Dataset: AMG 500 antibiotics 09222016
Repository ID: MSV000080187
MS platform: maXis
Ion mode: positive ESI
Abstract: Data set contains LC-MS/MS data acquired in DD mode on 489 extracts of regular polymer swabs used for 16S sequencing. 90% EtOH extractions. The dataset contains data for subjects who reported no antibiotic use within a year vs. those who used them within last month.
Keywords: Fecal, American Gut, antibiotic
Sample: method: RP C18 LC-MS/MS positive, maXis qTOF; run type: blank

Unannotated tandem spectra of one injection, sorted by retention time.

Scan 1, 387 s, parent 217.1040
#ProductMz,Height
198.188,2
199.086,2
212.931,2
217.104,100

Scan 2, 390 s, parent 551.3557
#ProductMz,Height
93.070,4
167.070,8
183.063,10
185.078,7
225.078,6
305.175,5
439.235,4
491.334,4
549.339,45
551.357,100

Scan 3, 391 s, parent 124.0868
#ProductMz,Height
83.065,11
124.088,100

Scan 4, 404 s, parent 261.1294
#ProductMz,Height
133.103,5
158.909,5
215.120,5
239.878,3
254.949,6
261.130,100

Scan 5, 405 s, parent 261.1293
#ProductMz,Height
163.146,7
212.107,5
226.121,7
236.884,7
259.112,13
261.130,100

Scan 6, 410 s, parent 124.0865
#ProductMz,Height
83.060,2
104.132,4
124.087,100

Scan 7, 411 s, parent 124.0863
#ProductMz,Height
83.062,16
107.084,5
124.086,100

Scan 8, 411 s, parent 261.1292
#ProductMz,Height
147.104,10
161.080,6
259.113,18
261.131,100

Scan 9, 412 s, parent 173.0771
#ProductMz,Height
88.480,6
119.070,12
173.078,100

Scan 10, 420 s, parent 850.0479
#ProductMz,Height
245.936,5
246.925,8
258.969,5
299.927,5
319.934,6
563.954,4
675.977,11
807.999,100
809.010,14
850.051,11

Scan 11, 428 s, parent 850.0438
#ProductMz,Height
225.923,5
241.944,4
245.935,17
246.921,6
543.985,5
655.964,5
675.979,10
808.002,100
808.999,17
850.047,8

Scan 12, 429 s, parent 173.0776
#ProductMz,Height
134.074,18
147.090,8
173.079,100

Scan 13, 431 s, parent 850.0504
#ProductMz,Height
175.988,4
243.937,4
245.936,12
246.916,5
247.931,7
324.922,4
675.984,11
807.999,100
809.012,18
850.045,18

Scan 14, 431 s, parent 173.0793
#ProductMz,Height
125.131,11
161.418,10
173.080,100

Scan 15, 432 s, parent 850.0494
#ProductMz,Height
212.917,4
245.929,9
246.926,5
247.928,8
359.938,4
543.961,6
675.985,9
808.001,100
809.001,19
850.051,23

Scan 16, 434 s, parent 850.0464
#ProductMz,Height
243.941,7
245.938,7
246.921,10
299.925,4
543.953,6
675.988,10
695.992,5
808.001,100
809.005,12
850.046,10

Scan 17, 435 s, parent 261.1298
#ProductMz,Height
160.085,6
174.068,15
178.072,8
245.061,5
254.953,7
259.117,11
259.213,4
261.130,100

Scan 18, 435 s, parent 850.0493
#ProductMz,Height
228.911,7
263.942,4
451.948,5
523.950,4
543.957,6
675.974,9
693.992,7
808.004,100
808.999,18
850.055,17

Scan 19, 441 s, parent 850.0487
#ProductMz,Height
228.913,5
245.937,16
248.913,6
266.927,6
319.933,5
675.975,17
676.984,5
807.999,100
809.004,13
850.043,14

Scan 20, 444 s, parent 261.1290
#ProductMz,Height
86.102,8
117.068,5
125.062,5
242.074,7
259.113,5
261.130,100

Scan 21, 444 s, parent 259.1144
#ProductMz,Height
230.249,5
259.113,100

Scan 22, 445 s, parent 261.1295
#ProductMz,Height
151.056,4
173.113,3
178.067,5
199.167,4
241.193,5
259.114,12
261.130,100

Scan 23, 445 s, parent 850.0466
#ProductMz,Height
175.991,5
245.938,22
246.919,6
254.971,5
561.968,5
675.970,9
808.005,100
809.012,18
809.985,5
850.051,18

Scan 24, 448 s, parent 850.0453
#ProductMz,Height
175.989,7
184.890,6
212.917,3
243.938,6
245.937,11
451.953,3
675.992,7
693.989,4
807.999,100
809.000,22

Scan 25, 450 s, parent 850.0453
#ProductMz,Height
212.921,5
245.935,12
246.921,7
248.915,6
319.930,5
563.965,8
675.976,8
808.001,100
809.013,14
850.052,23

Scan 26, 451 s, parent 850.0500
#ProductMz,Height
155.983,5
245.935,15
246.920,6
337.937,5
563.956,6
675.978,19
807.998,100
808.995,10
809.036,9
850.046,12

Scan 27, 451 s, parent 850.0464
#ProductMz,Height
244.918,4
245.941,8
299.925,7
319.926,4
452.928,4
655.977,6
675.987,9
807.999,100
809.006,14
850.044,11

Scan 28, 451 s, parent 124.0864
#ProductMz,Height
83.061,8
124.087,100

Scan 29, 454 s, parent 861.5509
#ProductMz,Height
163.111,100
164.115,19
219.174,21
415.173,56
471.235,46
472.243,19
527.298,65
528.307,18
581.236,26
637.299,24

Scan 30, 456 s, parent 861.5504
#ProductMz,Height
149.061,29
163.111,100
219.175,40
415.171,42
471.239,54
472.246,18
527.299,72
581.238,43
637.303,46
731.415,15

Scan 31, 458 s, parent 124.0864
#ProductMz,Height
83.062,4
97.079,2
124.086,100

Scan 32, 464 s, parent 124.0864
#ProductMz,Height
123.053,3
123.090,16
124.086,100

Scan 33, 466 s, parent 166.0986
#ProductMz,Height
83.059,7
124.092,19
125.081,7
140.949,7
166.097,100

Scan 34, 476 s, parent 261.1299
#ProductMz,Height
107.070,8
138.105,7
215.085,5
235.083,7
259.109,26
261.129,100

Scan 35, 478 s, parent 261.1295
#ProductMz,Height
164.104,8
203.888,9
259.119,5
261.128,100

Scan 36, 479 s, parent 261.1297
#ProductMz,Height
178.071,7
259.110,11
261.129,100

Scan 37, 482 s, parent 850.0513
#ProductMz,Height
233.986,4
243.943,7
245.939,9
246.918,4
247.934,4
655.987,5
675.981,6
808.000,100
809.001,15
850.046,11

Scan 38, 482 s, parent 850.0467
#ProductMz,Height
245.939,9
299.930,6
319.932,6
339.941,6
431.950,6
675.984,14
808.000,100
809.008,23
847.551,5
850.050,10

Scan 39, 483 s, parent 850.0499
#ProductMz,Height
232.921,3
245.938,10
246.919,6
284.817,4
299.924,4
451.959,4
675.984,11
808.005,100
809.003,24
850.040,8

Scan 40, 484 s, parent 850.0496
#ProductMz,Height
175.989,7
243.938,4
245.937,13
246.921,5
655.974,6
675.985,11
695.990,5
808.001,100
809.016,16
850.043,12

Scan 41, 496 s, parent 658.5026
#ProductMz,Height
87.042,6
180.030,3
225.076,4
304.120,3
322.121,6
434.255,7
546.374,13
656.487,5
656.670,3
658.503,100

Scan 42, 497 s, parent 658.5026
#ProductMz,Height
87.045,3
320.110,2
432.234,2
434.249,8
544.357,2
545.359,1
546.384,9
547.380,2
656.482,16
658.500,100

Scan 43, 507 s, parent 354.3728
#ProductMz,Height
89.060,4
95.084,4
97.100,4
167.080,5
188.070,3
195.175,4
229.176,3
286.008,3
351.723,3
354.372,100

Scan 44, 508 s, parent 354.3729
#ProductMz,Height
85.099,6
88.073,7
102.082,4
169.099,4
217.194,8
245.223,5
256.266,4
265.212,5
293.124,5
354.371,100

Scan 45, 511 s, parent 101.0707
#ProductMz,Height
85.027,9
101.070,100

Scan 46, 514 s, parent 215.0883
#ProductMz,Height
126.128,2
135.119,2
157.020,4
172.073,3
196.169,4
215.088,100

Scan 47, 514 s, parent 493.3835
#ProductMz,Height
82.990,3
121.103,2
162.999,2
265.195,2
269.134,2
381.262,11
382.267,3
445.815,3
491.407,3
493.387,100

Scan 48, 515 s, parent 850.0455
#ProductMz,Height
243.945,5
245.938,14
246.921,5
299.926,5
543.958,7
655.987,6
675.978,14
808.001,100
809.000,17
850.057,12

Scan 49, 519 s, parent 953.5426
#ProductMz,Height
107.049,17
149.060,18
163.112,100
205.122,17
563.228,52
564.229,18
619.290,47
675.352,34
729.291,22
731.413,32

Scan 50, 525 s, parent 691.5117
#ProductMz,Height
190.902,5
465.249,6
467.260,7
468.268,2
577.366,8
578.384,3
579.388,9
580.389,3
689.496,73
691.513,100

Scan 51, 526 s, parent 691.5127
#ProductMz,Height
87.045,2
190.900,6
309.842,2
465.234,5
467.253,8
577.365,5
578.376,9
579.391,12
689.497,72
691.512,100

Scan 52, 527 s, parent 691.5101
#ProductMz,Height
190.907,5
197.080,3
208.908,3
403.239,3
465.247,9
468.272,3
577.370,17
579.391,7
689.495,46
691.515,100

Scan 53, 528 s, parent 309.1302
#ProductMz,Height
114.085,13
140.955,9
175.101,10
175.133,10
176.108,11
180.066,12
263.100,10
292.228,17
307.161,9
309.131,100

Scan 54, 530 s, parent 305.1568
#ProductMz,Height
113.057,15
150.109,9
160.096,8
184.076,7
199.169,6
200.172,7
303.105,18
303.140,89
303.305,8
305.156,100

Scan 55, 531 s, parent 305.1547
#ProductMz,Height
107.968,8
108.055,11
139.113,10
170.973,12
199.174,10
257.092,10
303.093,15
303.141,100
305.157,45

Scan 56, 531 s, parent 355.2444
#ProductMz,Height
353.175,12
353.198,11
353.227,12
355.242,100

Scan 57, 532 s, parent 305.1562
#ProductMz,Height
175.046,12
183.058,8
199.174,7
303.142,100
305.158,82

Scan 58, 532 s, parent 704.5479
#ProductMz,Height
188.108,9
190.121,26
286.139,23
305.156,12
322.164,38
350.160,26
434.294,14
462.285,39
463.296,10
704.543,100

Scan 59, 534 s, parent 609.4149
#ProductMz,Height
87.041,2
105.072,3
157.117,4
282.283,3
310.309,6
605.509,3
606.690,3
607.383,5
607.528,3
609.416,100

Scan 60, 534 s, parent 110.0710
#ProductMz,Height
84.043,9
93.045,10
95.009,4
110.070,100
